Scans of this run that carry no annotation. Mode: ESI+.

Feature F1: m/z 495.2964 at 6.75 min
- Dominant: 495.2933
- Major: 184.8623
- Minor: 413.2540
- Trace: 104.9563,266.8755,185.8689,80.9073,415.2603,176.0400,301.1357,414.2606

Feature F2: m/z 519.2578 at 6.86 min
- Dominant: 519.2574
- Minor: 184.8638
- Trace: 104.9556,517.4645,123.0834,517.3719,444.3777,378.3212,186.9691,182.8713,185.8607,202.8755

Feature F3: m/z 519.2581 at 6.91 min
- Dominant: 519.2574
- Minor: 184.8629
- Trace: 517.4667,444.3841,104.9546,446.3928,517.3647,186.9727,123.0841,378.3332,445.3916,251.1248,185.8619

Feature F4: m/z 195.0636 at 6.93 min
- Dominant: 138.0345
- Minor: 195.0625,110.0353,123.0091
- Trace: 83.0178,111.0206,109.0023,68.9996,98.0215

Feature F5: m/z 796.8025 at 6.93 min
- Dominant: 796.7993
- Trace: 438.2831,184.8642,435.2777,554.3702,454.9573,793.5504,493.3188,346.7812,782.7889,496.3361,764.9070,228.9604,535.2005,612.4169,728.4989,532.6959,641.9365,308.8664,380.2406,254.9582,366.8068

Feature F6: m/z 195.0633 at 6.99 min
- Dominant: 138.0348
- Minor: 110.0349,123.0091,195.0639
- Trace: 83.0192,139.0371,124.0779,109.0047,154.0428

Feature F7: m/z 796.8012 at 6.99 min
- Dominant: 796.8008
- Minor: 782.5392,782.2861
- Trace: 184.8661,380.2327,493.3244,783.0389,782.7907,186.9680,415.9287,757.5237,416.2609,228.9624,583.3915,493.6605,513.0005,794.3387,512.6750,104.9550,525.3484,535.2022,418.7582

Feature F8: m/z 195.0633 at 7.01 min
- Dominant: 138.0339
- Major: 110.0355
- Minor: 195.0649,123.0085
- Trace: 109.0022,139.0323,83.0189,111.0215

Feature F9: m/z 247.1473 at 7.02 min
- Dominant: 124.0533
- Minor: 148.0566,184.8621
- Trace: 165.0847,83.0204,125.0583,82.9033

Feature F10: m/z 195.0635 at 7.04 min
- Dominant: 138.0347
- Minor: 195.0635,110.0350,123.0092
- Trace: 109.0060,83.0192,72.0375,139.0333,98.0214

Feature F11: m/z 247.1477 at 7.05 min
- Dominant: 124.0531
- Minor: 148.0557,107.0227
- Trace: 184.8613,154.0467,165.0835,125.0529,82.9033,83.0192

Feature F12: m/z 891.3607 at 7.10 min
- Dominant: 891.3596
- Trace: 415.1349,416.1365,499.1883,796.8026,346.7812,811.0571,519.2555,228.9627,266.8737,268.9818

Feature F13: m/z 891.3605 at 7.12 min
- Dominant: 891.3599
- Trace: 415.1347,416.1393,499.1988,500.2003

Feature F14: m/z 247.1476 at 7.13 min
- Dominant: 124.0528
- Minor: 148.0569,107.0227,165.0846
- Trace: 184.8641,104.9554,189.0875

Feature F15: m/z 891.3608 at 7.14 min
- Dominant: 891.3608
- Trace: 415.1348,416.1386,499.1974

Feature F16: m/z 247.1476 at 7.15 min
- Dominant: 124.0529
- Minor: 148.0559,184.8637
- Trace: 80.9066,107.0241,166.9793,165.0861,125.0568,120.0467

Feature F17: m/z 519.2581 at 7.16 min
- Dominant: 519.2562
- Minor: 184.8648
- Trace: 104.9565,123.0817,186.9696,444.3745,517.4625,446.3888,176.9858,185.8652,517.3726,254.9660

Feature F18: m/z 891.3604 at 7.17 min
- Dominant: 891.3608
- Trace: 415.1350,499.1971,416.1423,184.8607,346.7798

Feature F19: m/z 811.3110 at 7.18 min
- Dominant: 811.3091
- Major: 797.0527,796.7973,796.5465
- Minor: 808.0588,797.3046,808.3077,807.8062,807.5643
- Trace: 808.5571,184.8661,797.5516,104.9560,757.5143,186.9693,532.3523,587.5570,773.5159,808.8221,699.4766,641.4272,474.3110

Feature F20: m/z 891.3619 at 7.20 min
- Dominant: 891.3602
- Trace: 415.1339,811.5624,184.8619,499.2018,186.9722,240.9463,848.0892,228.9638,392.9813,254.9625,324.8388

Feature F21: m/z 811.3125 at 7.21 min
- Dominant: 811.3123
- Major: 797.0480,796.8047,807.8091,796.5458,808.3090,797.3019
- Minor: 808.0579,808.5654,797.5552,807.5538
- Trace: 797.7950,473.9673,554.3684,474.3145,808.8120,782.7869,612.9159,809.0609,612.4045,587.5452,554.8748

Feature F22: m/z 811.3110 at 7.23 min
- Dominant: 811.3133
- Major: 796.8017,797.0544,808.3095,808.0593,797.3029,807.8073,796.5495
- Minor: 808.5475,807.5557,587.5458,797.8008,797.5516
- Trace: 808.8098,809.0574,809.4573,493.3200,807.4551,551.3756,346.7789,533.0209,266.8691

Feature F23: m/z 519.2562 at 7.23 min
- Dominant: 519.2573
- Minor: 184.8626
- Trace: 104.9559,123.0822,517.3682,444.3743,517.4666,378.3268,446.3977,186.9734,185.8653,254.9632,516.3698,172.9514,209.0582,445.3632

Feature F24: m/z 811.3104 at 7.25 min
- Dominant: 811.3102
- Major: 797.0538,796.8008,808.3071,808.0577,807.8109
- Minor: 797.3018,807.5556,797.5519,796.5397
- Trace: 808.5554,808.8022,467.2997,587.5522,670.4606,809.5390,525.8551,473.9730,228.9614,513.0126,699.9775,366.8050

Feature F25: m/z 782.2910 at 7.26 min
- Dominant: 184.8646
- Major: 266.8708,186.9715,493.3274,438.2884,467.3059,268.9841

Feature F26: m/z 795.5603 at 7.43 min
- Dominant: 782.2891,186.9705,782.5341,782.0473
- Major: 641.4381,474.3120,532.3552,699.9734,409.2557,454.9625,493.3240,671.4702,612.9155,699.4752,438.2811,473.9739,641.9376,554.3642,583.8882,758.5244,467.2990,532.0148

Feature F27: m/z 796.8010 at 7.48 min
- Dominant: 796.8013
- Trace: 782.2946,782.5446,551.7153,268.9805,670.9529,473.9753,641.4341,728.5033,415.9321,435.2758,554.3671,184.8613,409.2562,454.9597,438.2812,729.0026,699.4763,467.2978,175.1041,532.0172,493.3193

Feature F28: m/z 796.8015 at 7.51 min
- Dominant: 796.8019
- Trace: 782.2917,467.3040,438.2796,782.5380,699.9827,525.8474,782.0377,268.9811,117.0559,758.0142,583.3916,525.3463,496.8206,435.2762,389.2399,415.9319,612.4110,782.7910,641.9544,728.4915,699.4779

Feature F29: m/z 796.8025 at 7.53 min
- Dominant: 796.8022
- Trace: 782.2968,782.5452,782.7885,525.3485,409.2605,435.2843,513.0046,415.9418,699.9841,351.2126,794.3439,454.9678,670.9657,416.2643,641.4278,782.0364,728.4982,467.3052,583.3887,758.5187,729.0062

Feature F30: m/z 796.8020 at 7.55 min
- Dominant: 796.8021
- Trace: 782.5297,512.6727,525.3463,782.0361,699.4757,729.0031,612.4240,454.9664,415.9328,380.2392,782.3035,641.9415,670.9606,794.5406,551.3698,583.3897,473.9755,782.7875,438.2729,409.2620,435.2799

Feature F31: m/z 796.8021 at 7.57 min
- Dominant: 796.8011
- Trace: 782.5424,641.4382,493.3242,554.3708,415.9329,435.2759,612.4075,670.9568,396.9145,513.0104,794.1423,782.2914,583.3846,496.3193,794.5400,783.0388,186.9737,454.9588,473.9824,583.8956,254.9671

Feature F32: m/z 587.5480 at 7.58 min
- Dominant: 587.5480
- Minor: 519.2581
- Trace: 520.2612,186.9700,104.9550,184.8640,254.9646,172.9550,176.0383,521.2683,284.8002,585.5284,497.2800,323.1510,268.9823,128.9221

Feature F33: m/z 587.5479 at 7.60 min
- Dominant: 587.5470
- Minor: 519.2585
- Trace: 520.2588,104.9547,184.8641,186.9690,521.2675,166.9795,90.9362,175.0081,172.9539,176.0430,268.9810,266.8835,80.9069,189.9432,228.9637

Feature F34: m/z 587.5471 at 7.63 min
- Dominant: 587.5455
- Minor: 519.2568
- Trace: 104.9554,186.9698,184.8636,520.2566,585.4504,268.9852,132.9538,521.2571,172.9523,266.8747,175.0078,585.5308,176.0391,240.9488,284.7927,166.9805

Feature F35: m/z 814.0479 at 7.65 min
- Dominant: 811.3094,811.5601
- Major: 811.8110,811.0606,796.8005,812.0613,797.0526,797.2979,796.5486
- Minor: 812.3171,797.5528
- Trace: 797.8027,647.3664,810.8050,782.0405,728.4972,268.9801,798.0634,493.6588,796.9615,554.3645,240.9466

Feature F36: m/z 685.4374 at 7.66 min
- Dominant: 685.4364
- Trace: 519.2586,647.3622,520.2640,104.9554,186.9701,184.8629,172.9527,648.3719,176.0399

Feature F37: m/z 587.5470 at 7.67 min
- Dominant: 587.5466
- Minor: 519.2598
- Trace: 104.9558,520.2578,176.0385,186.9691,585.5367,184.8617,172.9523,521.2590,266.8738,128.9225,323.1448

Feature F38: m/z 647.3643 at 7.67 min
- Dominant: 647.3641
- Trace: 184.8638,186.9727,266.8736,172.9547,228.9628,645.4894,104.9543,346.7767,132.9546,644.6345

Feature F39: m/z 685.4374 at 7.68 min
- Dominant: 685.4370
- Trace: 647.3631,519.2573,520.2621,648.3661,186.9690,104.9559,184.8617,268.9852

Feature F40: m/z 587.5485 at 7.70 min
- Dominant: 587.5477
- Minor: 519.2578
- Trace: 104.9560,186.9709,520.2585,176.0395,172.9535,184.8641,266.8726,521.2731,176.9881,525.8914,175.0060

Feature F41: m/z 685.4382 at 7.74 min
- Dominant: 685.4377
- Trace: 647.3654,519.2601,648.3708,520.2610,186.9704,104.9549

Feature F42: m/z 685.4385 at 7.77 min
- Dominant: 685.4380
- Trace: 647.3648,519.2595,648.3688,520.2618,186.9704,104.9540,268.9861,649.3873

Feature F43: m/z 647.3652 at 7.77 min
- Dominant: 647.3655
- Minor: 608.4215
- Trace: 609.4227,104.9547,186.9689,645.5478,268.9812,228.9627,184.8629,254.9647,644.6146,248.9921,209.9273,166.9782

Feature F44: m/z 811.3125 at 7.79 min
- Dominant: 811.3129
- Major: 796.7994,808.0565,797.0516,796.5508
- Minor: 797.3005,807.8053,808.3112,808.5587
- Trace: 797.5533,807.5561,647.3676,797.8050,268.9782,808.8084,532.6889,532.0201,757.5181,473.9763,808.1603,525.3433,512.6658

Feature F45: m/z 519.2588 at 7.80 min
- Dominant: 519.2581
- Minor: 104.9554
- Trace: 186.9704,517.4662,184.8620,123.0829,444.3790,176.0407,517.3625,172.9506,446.3860,447.4109,284.9586,301.1948

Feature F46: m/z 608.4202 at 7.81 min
- Dominant: 608.4200
- Minor: 186.9704
- Trace: 104.9561,184.8625,605.4182,228.9651,214.9461,268.9792,172.9524,148.8953,235.9753,311.3011

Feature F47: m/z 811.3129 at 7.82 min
- Dominant: 811.3115
- Major: 796.8036,797.0536,808.0611,796.5544
- Minor: 807.8079,797.2989,808.3121,797.5543,808.5618,807.5590
- Trace: 647.3691,808.8113,728.5070,409.2604,493.3241,797.8063,809.5646,351.2112,787.0355,796.4671,583.3878

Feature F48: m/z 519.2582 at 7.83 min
- Dominant: 519.2589
- Minor: 104.9558,186.9702
- Trace: 517.4717,123.0840,184.8639,444.3771,378.3161,172.9528,445.3849,166.9810,176.0410,516.4420,517.3670,204.9044

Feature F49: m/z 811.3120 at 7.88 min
- Dominant: 811.3109
- Major: 796.8008,797.0507,808.0563,797.3046
- Minor: 808.3074,807.8064,796.5455,797.5503,807.5570,808.5633
- Trace: 797.8087,409.2524,809.4496,570.7151,228.9645,728.5070,493.3234,798.0534,268.9823,380.2353,467.2971

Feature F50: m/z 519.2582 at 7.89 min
- Dominant: 519.2572
- Minor: 104.9545
- Trace: 123.0836,186.9696,517.4736,444.3773,184.8622,268.9768,196.9682,517.3649,166.9807,437.1848,176.0358,172.9531

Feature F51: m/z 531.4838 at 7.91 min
- Dominant: 531.4825
- Minor: 458.3924,104.9562
- Trace: 184.8624,459.4001,123.0847,176.0414,392.3465,460.4093,172.9524,186.9680,228.9579,71.9381,268.9894,529.3950

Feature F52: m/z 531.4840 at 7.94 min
- Dominant: 531.4838
- Minor: 104.9553,186.9718
- Trace: 184.8639,392.3433,123.0836,458.3998,228.9599,459.3997,268.9859,175.0084,185.8645

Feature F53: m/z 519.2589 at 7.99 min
- Dominant: 519.2589
- Minor: 104.9555
- Trace: 186.9706,123.0830,184.8643,517.4728,444.3779,446.3879,516.4697,368.9831,154.0615,251.1217,172.9550,359.2014,268.9820

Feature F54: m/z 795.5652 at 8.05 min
- Dominant: 795.5768
- Major: 473.9778
- Minor: 380.2362,524.3154,438.2835,474.3100,782.5340,670.4527,554.8710,532.0160,496.3320,268.9807,228.9654,493.6552,782.7823,612.4200,758.5181,699.4871,554.3656,513.0051,612.9170,782.2963

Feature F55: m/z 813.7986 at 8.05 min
- Dominant: 811.3132,811.5634
- Major: 811.8113,811.0608,796.8020,797.0527,812.0677
- Minor: 797.3032,796.5499,797.5533
- Trace: 797.8122,810.8051,811.7379,782.5360,798.0554,810.5605,186.9704

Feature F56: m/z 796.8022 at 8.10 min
- Dominant: 796.8011
- Minor: 794.5768
- Trace: 782.5468,380.2362,409.2579,435.2784,254.9638,512.6708,532.0179,496.3258,787.0498,473.9745,699.4755,782.7939,493.6575,670.9541,435.9510,496.8253,583.3892,641.4281,371.2223,474.3080

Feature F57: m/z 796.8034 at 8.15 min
- Dominant: 796.8033
- Minor: 794.5778
- Trace: 435.2800,467.3036,782.2858,583.3908,496.3240,782.5377,551.3664,670.4518,670.9621,642.4332,699.4797,612.4089,512.6724,786.5463,532.3522,454.9582,186.9717,728.5093,612.9091,782.8001

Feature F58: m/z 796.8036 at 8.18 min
- Dominant: 796.8028
- Trace: 794.5825,583.3895,409.2608,496.3256,493.6565,473.9766,525.3535,612.4102,380.2395,728.4991,641.4378,438.2783,532.0317,782.7836,786.5366,157.0761,493.3244,454.9633,409.7602,794.9396,782.5486

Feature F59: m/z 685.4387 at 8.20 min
- Dominant: 685.4379

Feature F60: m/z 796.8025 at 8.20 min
- Dominant: 796.8027
- Trace: 794.5826,435.2798,493.6609,670.4525,612.4119,583.3975,782.5458,782.2942,794.1362,473.9773,467.3030,409.2664,380.2346,786.5454,377.2323,554.3707,416.2682,793.5514,728.5041,583.8925,794.3273

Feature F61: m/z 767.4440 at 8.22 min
- Dominant: 685.4374
- Major: 686.4410
- Minor: 687.4448,102.0910

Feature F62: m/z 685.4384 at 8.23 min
- Dominant: 685.4377

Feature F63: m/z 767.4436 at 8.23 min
- Dominant: 685.4375
- Major: 686.4421
- Minor: 687.4445
- Trace: 102.0905,688.4514

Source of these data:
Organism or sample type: Paenibacillus
Acquired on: impact HD
Material: bacterial culture extract
Time: 96 h
Medium: Nutrient Broth
Treatment: no additive
Dataset: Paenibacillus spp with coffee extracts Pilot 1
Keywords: Paenibacillus, Coffee
Repository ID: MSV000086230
